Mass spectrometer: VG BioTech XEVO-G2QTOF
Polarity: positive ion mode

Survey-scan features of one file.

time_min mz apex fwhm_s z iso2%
0.82 122.925 1.9e3 2 - -
0.88 84.045 6.2e2 2 - -
1.12 179.039 3.0e1 3 - -
1.23 130.121 6.8e1 2 - -
1.34 170.026 5.5e1 4 - -
1.35 308.092 3.6e2 3 - -
1.36 181.044 3.9e1 5 - -
1.36 162.025 1.6e2 4 - -
1.38 233.055 9.3e1 6 - -
1.38 144.012 9.4e1 3 - -
1.39 308.091 4.1e2 4 - -
1.39 162.020 3.4e2 3 - -
1.39 76.020 1.1e2 3 - -
1.40 181.053 3.5e1 2 - -
1.41 76.023 1.4e2 5 - -
1.41 310.086 7.4e1 4 - -
1.42 309.096 8.4e1 3 - -
1.42 116.016 7.4e1 2 - -
1.42 162.023 3.2e2 2 - -
1.49 111.007 8.2e1 4 - -
1.54 84.045 4.7e1 7 - -
1.86 86.097 2.1e2 4 - -
1.88 132.103 1.2e2 2 - -
1.90 87.102 3.0e1 3 - -
2.05 151.075 9.2e1 2 - -
2.20 89.037 1.3e2 1 - -
2.21 135.045 2.7e2 1 - -
2.21 251.138 1.6e3 3 1 -
2.21 234.113 3.1e2 2 - -
2.21 251.140 1.4e3 2 - -
2.21 145.028 3.4e2 1 - -
2.21 117.032 2.9e2 3 - -
2.21 72.080 1.6e2 3 - -
2.22 163.038 1.6e3 3 1 -
2.22 72.083 1.5e2 2 - -
2.22 89.106 3.5e2 2 - -
2.22 107.048 8.0e1 2 - -
2.22 136.045 5.3e1 2 - -
2.22 146.028 4.5e1 1 - -
2.23 89.037 1.3e2 2 - -
2.24 115.086 3.9e1 2 - -
2.29 166.083 2.3e2 1 - -
2.30 121.083 1.9e2 2 - -
2.43 163.038 2.6e3 3 1 -
2.43 117.033 5.0e2 3 - -
2.43 145.027 4.7e2 3 - -
2.43 89.108 3.6e2 3 - -
2.44 251.138 2.0e3 3 1 -
2.44 234.111 5.6e2 3 1 -
2.44 89.041 1.1e2 4 - -
2.45 89.038 1.2e2 3 - -
2.45 72.081 2.5e2 1 - -
2.46 107.048 4.0e1 4 - -
2.46 164.040 1.4e2 2 - -
2.46 115.087 2.9e1 2 - -
2.47 89.105 5.3e1 3 - -
2.66 499.122 5.2e1 1 - -
2.67 117.033 9.5e1 2 - -
2.69 145.022 5.4e1 2 - -
2.69 177.054 5.3e2 2 1 -
2.70 89.105 6.5e1 2 - -
2.71 117.035 1.0e2 1 - -
2.71 145.030 2.5e2 3 - -
2.78 115.053 5.0e1 2 - -
2.79 118.065 2.2e2 2 - -
2.79 143.070 7.4e1 2 - -
2.79 142.064 6.3e1 2 - -
2.80 188.070 3.0e2 2 - -
2.81 146.060 3.9e2 2 1 -
2.81 143.075 1.3e2 1 - -
2.81 144.080 1.0e2 2 - -
2.85 163.038 4.3e2 2 - -
2.94 627.163 1.2e2 1 - -
2.95 303.049 4.2e2 1 - -
2.95 466.115 2.4e1 2 - -
2.96 628.160 5.7e1 1 - -
2.96 303.053 2.2e2 1 1 -
2.97 465.093 1.1e2 2 - -
3.08 145.029 2.3e3 4 - -
3.08 89.038 8.5e2 5 - -
3.08 77.037 8.2e1 3 - -
3.08 135.044 1.5e3 4 - -
3.08 117.034 1.3e3 4 1 -
3.08 107.050 2.1e2 4 - -
3.08 79.055 6.4e1 4 - -
3.09 163.040 4.7e3 5 1 3
3.09 136.053 9.2e1 3 - -
3.09 79.058 4.7e1 4 - -
3.11 146.031 2.1e2 4 - -
3.12 136.047 7.6e1 4 - -
3.39 117.033 5.9e2 3 1 -
3.39 135.044 5.5e2 4 1 -
3.39 163.038 1.8e3 4 1 -
3.39 145.028 6.7e2 4 - -
3.40 89.039 3.3e2 4 - -
3.40 107.050 9.3e1 2 - -
3.40 146.037 6.3e1 4 - -
3.53 86.097 1.2e3 3 - -
3.54 235.181 1.6e3 3 - -
3.55 236.184 2.5e2 3 - -
3.56 87.103 3.9e1 2 - -
3.64 933.259 2.4e2 1 - -
3.64 639.112 6.2e1 2 - -
3.65 803.197 1.7e2 1 - -
3.65 932.243 1.1e3 4 1 26
3.65 723.238 5.9e1 2 - -
3.65 935.222 4.1e1 2 - -
3.66 852.281 7.6e1 1 - -
3.66 853.299 6.4e1 3 - -
3.66 804.212 5.7e1 1 - -
3.66 179.046 4.3e1 1 - -
3.66 834.246 3.1e1 1 - -
3.67 932.229 1.0e3 1 - -
3.67 933.220 3.1e2 1 - -
3.67 852.299 1.3e2 2 - -
3.67 803.201 1.7e2 2 1 -
3.68 853.277 4.4e1 1 - -
3.69 705.239 1.2e2 2 - -
3.69 835.287 7.5e1 2 - -
3.69 179.051 6.6e1 2 - -
3.69 935.216 4.3e1 1 - -
3.71 819.264 3.5e1 4 - -
3.72 689.238 8.4e1 5 - -
3.72 179.045 4.4e1 4 - -
3.73 623.128 4.5e1 3 - -
3.73 918.202 4.0e1 4 - -
3.75 916.246 1.2e3 3 1 17
3.76 788.211 8.4e1 3 - -
3.76 917.199 5.8e1 2 - -
3.77 918.235 9.8e1 2 - -
3.78 916.261 5.6e2 2 - -
3.80 119.049 1.4e2 2 - -
3.91 611.157 1.5e2 3 - -
3.92 303.050 1.2e3 2 1 -
3.93 465.098 1.4e2 2 - -
4.01 288.058 1.3e2 2 - -
4.11 449.108 3.7e3 4 1 -
4.12 287.055 1.4e4 4 1 2
4.12 153.023 1.6e2 2 - -
4.13 452.099 3.9e1 2 - -
4.14 451.119 2.0e2 3 - -
4.22 449.123 5.4e1 1 - -
4.29 511.197 2.0e2 2 - -
4.29 493.188 1.6e2 3 1 -
4.29 609.168 7.4e2 4 1 18
4.30 627.179 2.1e2 3 - -
4.31 628.191 4.7e1 2 - -
4.43 648.220 2.0e2 2 1 -
4.43 122.025 3.4e1 1 - -
4.43 122.029 5.7e1 2 - -
4.44 509.160 4.6e1 2 - -
4.48 271.058 9.3e2 3 - -
4.58 301.074 6.6e2 2 - -
4.58 463.128 1.8e2 2 - -
4.59 301.068 4.9e2 2 - -
4.59 463.118 1.8e2 2 - -
4.66 632.221 2.3e2 2 - -
4.67 632.241 7.7e1 2 - -
4.76 819.288 2.5e2 2 - -
4.83 836.278 2.4e2 1 - -
4.84 509.180 5.7e1 1 - -
4.84 145.057 1.5e2 1 - -
4.84 836.231 6.0e1 1 - -
4.85 705.243 4.2e1 1 - -
4.88 648.200 3.0e2 1 - -
4.88 649.219 1.9e2 2 - -
5.04 528.191 5.0e1 1 - -
5.08 509.164 1.2e2 4 - -
5.10 607.149 3.2e2 4 - -
5.15 135.078 4.1e1 7 - -
5.16 173.096 1.8e2 2 - -
5.16 197.095 9.3e1 3 - -
5.16 481.173 4.1e1 4 - -
5.17 481.192 9.4e1 9 - -
5.18 509.177 8.6e2 7 1 12
5.25 492.182 8.0e1 3 - -
5.25 509.182 1.3e3 5 1 -
5.30 593.166 4.7e1 4 - -
5.31 451.162 1.7e2 2 - -
5.31 143.089 4.8e1 5 - -
5.32 493.186 4.3e2 5 - -
5.32 475.174 2.0e2 4 1 -
5.33 591.149 5.2e2 4 - -
5.33 465.189 1.1e2 1 - -
5.33 593.144 5.7e1 5 - -
5.34 143.084 4.1e1 6 - -
5.42 566.221 2.0e2 1 - -
5.42 125.058 5.2e1 2 - -
5.42 566.205 8.5e1 3 - -
5.43 566.238 8.5e1 1 - -
5.43 125.062 2.9e1 1 - -
5.44 403.226 4.4e1 3 - -
5.45 565.164 2.6e1 1 - -
5.48 481.166 1.0e2 5 - -
5.52 527.192 1.4e3 8 1 -
5.52 509.184 4.0e2 5 - -
5.52 445.164 3.9e1 6 - -
5.54 509.176 5.4e2 6 1 -
5.56 510.205 7.4e1 3 - -
5.68 511.208 2.5e1 3 - -
5.69 510.176 1.0e2 2 - -
5.73 199.071 3.2e1 2 - -
5.73 512.216 4.7e1 1 - -
5.83 591.150 8.5e1 2 - -
5.83 466.193 5.7e1 2 - -
5.85 493.187 1.9e2 7 - -
5.87 609.168 6.1e2 5 - -
5.87 493.204 8.7e1 7 - -
5.87 447.176 5.9e1 6 - -
5.88 609.161 5.2e2 7 - -
5.88 465.202 1.7e2 6 - -
5.89 483.201 1.6e3 7 1 -
5.94 511.198 9.9e1 9 1 -
6.02 509.182 4.2e2 4 - -
6.03 509.174 2.9e2 4 - -
6.03 491.161 3.7e2 4 - -
6.34 509.180 5.3e2 3 1 -
6.61 493.189 2.8e2 2 - -
6.62 492.181 9.0e1 3 - -
6.62 509.178 6.0e2 3 - -
6.62 147.081 4.1e1 4 - -
6.63 491.188 1.2e2 2 - -
6.64 527.192 1.1e3 3 1 -
6.64 494.196 9.8e1 2 - -
6.64 529.215 7.0e1 2 - -
6.66 465.150 8.3e1 2 - -
6.66 509.202 1.4e2 1 - -
7.46 149.024 4.1e2 3 - -
7.72 493.173 3.0e2 3 - -
7.72 475.178 2.8e2 4 - -
7.72 451.175 1.2e2 3 - -
7.72 511.195 1.7e3 4 1 -
7.72 253.082 3.5e1 4 - -
7.73 493.187 8.6e2 4 - -
7.73 493.193 8.6e2 3 - -
7.73 476.189 7.2e1 3 - -
7.73 157.103 4.2e1 2 - -
7.74 171.080 9.1e1 1 - -
7.74 495.197 8.9e1 2 - -
7.75 195.082 2.0e1 2 - -
7.75 494.193 2.0e2 1 - -
7.76 447.175 5.8e1 5 - -
7.77 511.196 3.0e2 1 - -
10.91 97.100 4.9e1 4 - -
10.92 249.260 4.3e1 3 - -
11.46 101.068 4.8e1 6 - -
11.47 142.123 3.0e2 15 - -
11.56 103.955 5.3e1 6 - -
11.65 101.068 7.0e1 6 - -
11.71 142.122 2.2e2 3 - -
11.87 142.122 1.5e2 4 - -
12.04 108.903 7.0e1 5 - -
12.16 149.928 2.3e2 5 - -
12.26 147.929 9.3e1 4 - -
12.27 108.903 7.4e1 2 - -
12.55 149.929 9.3e1 5 - -
12.71 142.121 1.8e2 7 - -
13.32 97.968 5.8e1 6 - -
13.63 97.966 4.4e1 14 - -
13.84 97.967 6.9e1 1 - -
13.98 97.970 8.4e1 6 - -
14.17 97.968 5.9e1 3 - -
14.36 97.969 4.3e1 5 - -
14.68 97.969 2.8e1 5 - -
14.83 97.967 4.2e1 8 - -
